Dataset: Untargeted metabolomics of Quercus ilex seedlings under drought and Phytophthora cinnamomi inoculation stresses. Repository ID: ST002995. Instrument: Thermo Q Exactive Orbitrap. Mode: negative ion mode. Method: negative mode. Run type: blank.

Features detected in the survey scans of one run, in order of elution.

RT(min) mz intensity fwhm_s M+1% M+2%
12.58 112.4189 7.4e5 1 - -
12.59 474.8516 3.9e5 19 - -
12.59 448.8593 2.9e5 39 - -
12.59 181.9469 1.5e5 4 - -
12.60 113.0001 1.6e5 3 - -
12.60 392.8555 1.5e5 34 - -
12.60 113.5552 1.0e6 6 - -
12.60 112.4196 9.9e5 2 - -
12.60 701.8428 1.9e5 22 - -
12.60 382.9246 1.9e5 39 - -
12.61 78.9589 3.8e6 10 - -
12.61 630.8473 2.0e5 9 - -
12.61 334.8691 1.9e5 33 - -
12.61 312.1714 1.7e5 3 - -
12.62 458.8882 3.5e6 109 - -
12.62 126.9527 1.6e5 3 - -
12.62 164.9640 1.6e5 3 - -
12.62 113.5531 4.0e5 4 - -
12.62 131.0196 1.6e5 6 - -
12.62 145.9414 1.5e5 8 - -
12.63 646.8551 1.8e5 84 - -
12.63 152.9779 1.7e5 6 - -
12.63 633.8558 1.5e5 15 - -
12.63 219.0507 1.5e5 23 - -
12.63 112.4201 8.5e5 5 - -
12.63 516.8963 1.5e5 14 - -
12.64 112.9816 2.9e6 8 - -
12.64 503.8474 2.2e5 21 - -
12.64 712.8079 2.0e5 9 - -
12.64 534.8570 1.9e5 6 - -
12.64 392.9051 1.7e5 25 - -
12.64 718.8005 1.7e5 27 - -
12.64 177.9567 1.7e5 10 - -
12.64 746.8021 8.8e5 95 - -
12.64 616.8442 8.3e5 111 - -
12.64 668.8158 5.9e5 62 - -
12.64 206.8852 1.6e5 10 - -
12.64 606.8467 1.5e5 5 - -
12.64 736.7513 1.5e5 8 - -
12.65 180.9645 1.7e5 51 - -
12.65 266.8818 1.6e5 24 - -
12.65 746.7507 1.5e5 3 - -
12.66 398.8572 1.7e5 4 - -
12.66 470.8200 1.5e5 2 - -
12.66 820.7563 2.4e5 48 - -
12.66 698.8345 1.9e5 4 - -
12.66 714.8421 1.7e5 9 58 -
12.66 442.8423 1.6e5 21 - -
12.66 536.8300 1.5e5 4 - -
12.67 442.8934 4.1e5 160 - -
12.67 545.8487 3.9e5 10 - -
12.67 295.9541 2.8e5 121 - -
12.67 248.9730 2.4e5 2 - -
12.67 179.0347 1.5e5 2 - -
12.67 214.9337 6.2e5 107 - -
12.67 666.8407 2.0e5 16 - -
12.67 181.0715 1.6e5 5 - -
12.68 112.9467 4.0e5 10 - -
12.68 246.9597 3.0e5 31 - -
12.68 159.9818 2.6e5 59 - -
12.68 180.9810 1.6e5 3 - -
12.69 112.9895 2.9e6 22 - -
12.69 735.8363 2.4e5 22 - -
12.69 537.8410 2.0e5 23 - -
12.69 599.8626 2.0e5 11 - -
12.69 270.8996 1.6e5 4 - -
12.69 112.9818 3.1e6 6 4 -
12.69 610.8264 7.0e5 90 - -
12.69 456.8620 1.7e5 15 - -
12.69 325.9059 1.5e5 24 - -
12.70 578.8678 2.8e5 99 - -
12.70 598.8526 2.6e5 13 - -
12.70 724.7686 2.1e5 15 - -
12.70 652.8002 2.0e5 22 - -
12.70 376.9032 1.9e5 9 - -
12.70 476.8376 1.7e5 5 - -
12.70 604.8706 1.7e5 8 - -
12.70 500.8636 2.6e5 16 - -
12.71 112.9815 3.0e6 5 - -
12.71 678.8143 1.0e6 84 - -
12.71 537.8655 2.3e5 16 - -
12.71 338.8927 1.9e5 8 - -
12.71 115.9961 1.5e5 11 - -
12.71 588.8465 1.1e6 93 - -
12.71 210.9497 4.8e5 80 - -
12.71 578.8462 3.0e5 40 - -
12.71 944.7469 2.5e5 33 - -
12.71 380.9221 2.4e5 4 - -
12.71 317.8996 2.1e5 9 - -
12.71 732.8284 1.9e5 8 - -
12.71 578.7957 1.8e5 15 - -
12.71 430.8762 1.6e5 13 - -
12.71 126.9528 1.5e5 5 - -
12.72 112.4202 1.0e6 1 - -
12.72 113.5551 9.8e5 2 - -
12.72 288.8868 2.6e5 50 - -
12.72 113.5572 2.2e5 3 - -
12.72 606.8466 1.9e5 5 - -
12.72 571.8587 1.9e5 13 - -
12.72 758.7852 1.7e5 11 - -
12.72 301.9348 1.7e5 6 - -
12.72 534.8569 1.6e5 2 - -
12.73 401.9247 1.8e5 5 - -
12.73 571.8335 1.6e5 7 - -
12.73 526.8753 2.3e6 109 - -
12.73 798.7731 2.0e5 16 - -
12.73 314.8816 1.6e5 3 - -
12.74 255.9295 3.3e5 73 - -
12.75 368.8885 3.5e5 83 - -
12.75 318.8808 1.8e5 20 - -
12.75 113.5539 9.1e5 2 - -
12.75 464.8534 8.3e5 76 - -
12.75 396.8663 7.2e5 77 - -
12.75 368.9186 5.0e5 51 - -
12.75 233.9474 3.1e5 44 - -
12.75 115.9960 1.9e5 15 - -
12.75 374.8721 1.6e5 5 - -
12.75 414.8733 1.5e5 2 - -
12.75 181.9469 1.5e5 3 - -
12.76 668.7647 3.1e5 18 - -
12.76 448.9095 1.5e5 4 - -
12.76 314.9376 2.6e5 31 - -
12.76 681.8231 2.2e5 16 - -
12.77 294.9528 1.7e6 162 - -
12.77 467.8352 1.7e5 6 - -
12.77 506.8569 1.5e5 2 - -
12.77 647.8296 2.8e5 21 - -
12.77 736.7515 2.2e5 7 - -
12.77 537.8407 2.2e5 6 - -
12.77 507.8748 1.7e5 8 - -
12.78 144.9990 6.9e5 65 17 -
12.78 644.8215 2.5e5 18 - -
12.78 332.1734 1.8e5 9 - -
12.78 476.8373 1.6e5 6 - -
12.78 314.8817 1.5e5 5 - -
12.79 300.9313 3.1e6 112 - -
12.79 444.8924 1.7e5 6 - -
12.79 1012.7344 1.7e5 6 - -
12.79 226.9657 3.5e6 108 - -
12.79 113.5544 9.1e5 3 - -
12.79 393.8931 1.8e5 21 - -
12.79 714.8419 1.6e5 2 - -
12.79 290.9027 1.5e5 7 - -
12.80 520.8583 1.9e6 103 10 -
12.80 442.8721 1.2e6 68 - -
12.80 510.8591 7.2e5 49 - -
12.80 876.7597 3.4e5 43 - -
12.80 675.8070 1.5e5 4 - -
12.80 503.8474 2.6e5 19 - -
12.80 234.9483 2.2e5 51 - -
12.80 266.8818 1.8e5 5 - -
12.81 159.9790 9.8e5 77 - -
12.81 300.9190 5.3e5 93 - -
12.81 227.9660 4.7e5 58 - -
12.81 504.8810 2.8e5 27 - -
12.81 453.8746 1.9e5 65 - -
12.81 712.8078 1.6e5 12 - -
12.81 522.9135 1.6e5 10 - -
12.81 180.9811 1.5e5 4 - -
12.82 380.8718 3.3e5 45 - -
12.82 572.8503 1.8e5 37 - -
12.82 146.9610 1.6e5 9 - -
12.82 882.7765 5.7e5 82 - -
12.82 232.9320 5.6e5 80 - -
12.82 466.8710 2.2e5 15 - -
12.82 469.8790 2.0e5 4 - -
12.82 138.0194 1.7e5 3 - -
12.82 246.8942 1.7e5 14 - -
12.82 448.9097 1.7e5 5 - -
12.83 165.9601 3.4e5 88 - -
12.83 160.9824 1.7e5 50 - -
12.83 534.8575 1.6e5 2 - -
12.83 219.0507 1.6e5 5 - -
12.83 174.9479 1.9e5 10 - -
12.83 573.8253 1.9e5 3 - -
12.83 338.8926 1.6e5 1 - -
12.83 312.1716 1.6e5 10 - -
12.84 146.9462 4.0e5 90 - -
12.84 736.8033 3.8e5 42 - -
12.84 248.9730 2.4e5 5 - -
12.84 137.0241 2.2e5 36 - -
12.84 698.8343 2.2e5 12 - -
12.84 646.7819 1.6e5 3 - -
12.84 432.8769 1.5e5 3 - -
12.84 572.8690 1.5e5 5 - -
12.85 374.8845 1.6e6 70 - -
12.85 306.8974 9.6e5 70 - -
12.85 594.8121 7.1e5 69 - -
12.85 112.4188 6.4e5 3 - -
12.85 469.8536 2.1e5 26 - -
12.85 536.8832 2.0e5 115 - -
12.85 1018.7511 1.7e5 30 - -
12.85 174.9636 1.7e5 7 - -
12.86 516.8462 2.7e5 19 - -
12.86 270.8996 1.9e5 10 - -
12.86 113.5581 1.7e5 3 - -
12.86 633.8564 2.0e5 2 - -
12.86 405.8827 1.7e5 4 - -
12.86 180.8618 1.5e5 3 - -
12.86 630.8469 1.4e5 2 - -
